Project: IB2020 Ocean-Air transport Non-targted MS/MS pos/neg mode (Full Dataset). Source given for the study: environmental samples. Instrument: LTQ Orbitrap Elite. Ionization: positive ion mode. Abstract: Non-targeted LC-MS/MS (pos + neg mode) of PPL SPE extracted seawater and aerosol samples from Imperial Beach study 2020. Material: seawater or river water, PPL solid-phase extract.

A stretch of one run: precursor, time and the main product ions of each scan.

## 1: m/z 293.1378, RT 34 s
293.1361(999)
90.9758(226)
156.9490(49)
270.0571(34)
97.9879(33)
148.9717(30)
67.9568(30)
145.8434(28)
75.0869(26)

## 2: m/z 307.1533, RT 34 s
307.1498(999)
90.9761(731)
170.9613(459)
164.9197(397)
256.9453(108)
185.1353(80)
284.0312(55)
284.0687(48)
263.1227(44)
112.1320(31)

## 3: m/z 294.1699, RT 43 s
294.1694(999)
276.0845(16)
262.1273(16)
234.1125(14)
252.9724(10)
168.0654(10)
134.0195(9)
215.9408(8)
128.0704(8)
106.9201(8)

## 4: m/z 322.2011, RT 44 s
322.1986(999)
304.1585(19)
304.1261(17)
196.0105(15)
260.9533(11)
286.1050(11)
239.2937(10)
250.1496(10)
159.1047(10)
81.0657(10)

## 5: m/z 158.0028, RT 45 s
125.0019(999)
106.9913(236)
97.0070(145)
158.0022(90)
148.0180(48)
130.0072(35)

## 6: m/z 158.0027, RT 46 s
125.0020(999)
106.9914(245)
97.0070(162)
158.0024(90)
148.0178(43)
130.0074(37)
143.0123(21)

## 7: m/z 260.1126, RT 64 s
260.1098(999)
214.1068(263)
152.0701(73)
182.0806(63)
224.0908(58)
160.0962(57)
242.1004(45)
212.0908(44)
154.0857(42)
200.0914(39)

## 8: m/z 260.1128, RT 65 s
260.1096(999)
214.1066(246)
182.0803(73)
152.0699(69)
200.0911(55)
160.0964(55)
224.0911(53)
242.1007(46)
212.0906(40)
186.0748(39)

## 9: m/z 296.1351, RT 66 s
296.1306(999)
278.0994(46)
278.1426(27)
250.0707(22)
250.1085(21)
278.0644(20)
260.0553(17)
279.0984(15)
232.0602(14)
232.0978(10)

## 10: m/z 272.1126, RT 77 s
272.1100(999)
226.1067(278)
236.0911(194)
208.0959(182)
254.1016(166)
178.0855(154)
172.0963(87)
180.1012(77)
194.0802(60)
204.0654(58)

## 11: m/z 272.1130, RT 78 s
272.1100(999)
226.1066(280)
236.0912(177)
208.0960(162)
254.1013(152)
178.0856(147)
172.0962(76)
194.0802(64)
180.1011(62)
204.0652(54)

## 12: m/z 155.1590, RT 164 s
155.1586(999)
121.0976(759)
92.0600(286)
91.0538(165)

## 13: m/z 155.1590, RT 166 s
155.1584(999)
121.0975(726)
92.0599(262)
91.0537(154)

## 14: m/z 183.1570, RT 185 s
165.1458(999)
183.1570(80)
155.0849(23)

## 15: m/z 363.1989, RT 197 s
363.1966(999)
345.1460(7)

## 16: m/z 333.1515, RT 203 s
333.1512(999)
316.1904(7)

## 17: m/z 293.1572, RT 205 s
293.1565(999)
171.1203(823)
172.1237(58)
275.1465(51)
105.0331(32)
153.1098(17)

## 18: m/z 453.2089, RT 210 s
435.1306(999)
435.1677(955)
395.2152(760)
435.2209(720)
421.1182(606)
393.1640(560)
407.1382(522)
391.1324(471)
421.1619(434)
394.2117(415)

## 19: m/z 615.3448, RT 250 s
615.3438(999)
614.3413(118)
615.4678(26)

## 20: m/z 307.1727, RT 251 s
185.1358(999)
307.1722(692)
186.1391(79)

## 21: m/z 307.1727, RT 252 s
185.1359(999)
307.1723(726)
186.1392(84)

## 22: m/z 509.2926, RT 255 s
491.1424(999)
492.1777(636)
477.1800(535)
491.2032(529)
474.1740(524)
373.1356(504)
431.1371(458)
196.0953(448)
167.0690(423)
459.1325(401)

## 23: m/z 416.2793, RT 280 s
416.2822(999)
398.2677(762)
274.2156(308)
190.1586(132)
380.2570(72)
177.1506(37)
138.1271(27)
370.2728(27)
188.1430(24)
178.1594(22)

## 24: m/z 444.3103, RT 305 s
444.3137(999)
426.1506(49)
412.1427(38)
297.0560(36)
384.1093(35)
426.1888(28)
381.1531(27)
363.1400(25)
301.0511(23)
416.1729(23)

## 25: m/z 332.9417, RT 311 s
301.8987(999)
315.1614(55)
273.1140(54)
301.1151(47)
287.1626(45)
287.1241(42)
291.1345(37)
227.1049(35)
289.8987(34)
315.1252(33)

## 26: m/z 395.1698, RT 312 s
395.1660(999)
363.1525(159)
377.1559(146)
317.1383(116)
299.1268(110)
331.1546(109)
335.1568(105)
359.1484(100)
257.1164(97)
377.1174(93)

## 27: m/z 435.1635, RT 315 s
435.1620(999)
417.1462(66)
403.1411(54)
417.2012(53)
391.1727(51)
357.1321(44)
361.1306(42)
389.1580(40)
375.1438(40)
373.1622(38)

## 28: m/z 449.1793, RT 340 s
449.1823(999)
431.1676(50)
417.1560(46)
389.1572(36)
405.1435(35)
387.1756(33)
405.1922(31)
371.1486(27)
403.1768(25)
311.1285(23)

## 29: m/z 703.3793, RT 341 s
703.3795(999)
190.1219(326)
248.1271(280)
615.3607(269)
220.1313(158)
297.1087(48)
113.0581(41)
215.0693(40)
285.7917(38)
118.0856(38)

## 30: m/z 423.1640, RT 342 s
423.1602(999)
391.1352(74)
363.1446(72)
345.1336(68)
317.1392(62)
405.1490(61)
377.1600(53)
379.1710(53)
331.1178(53)
285.1131(43)
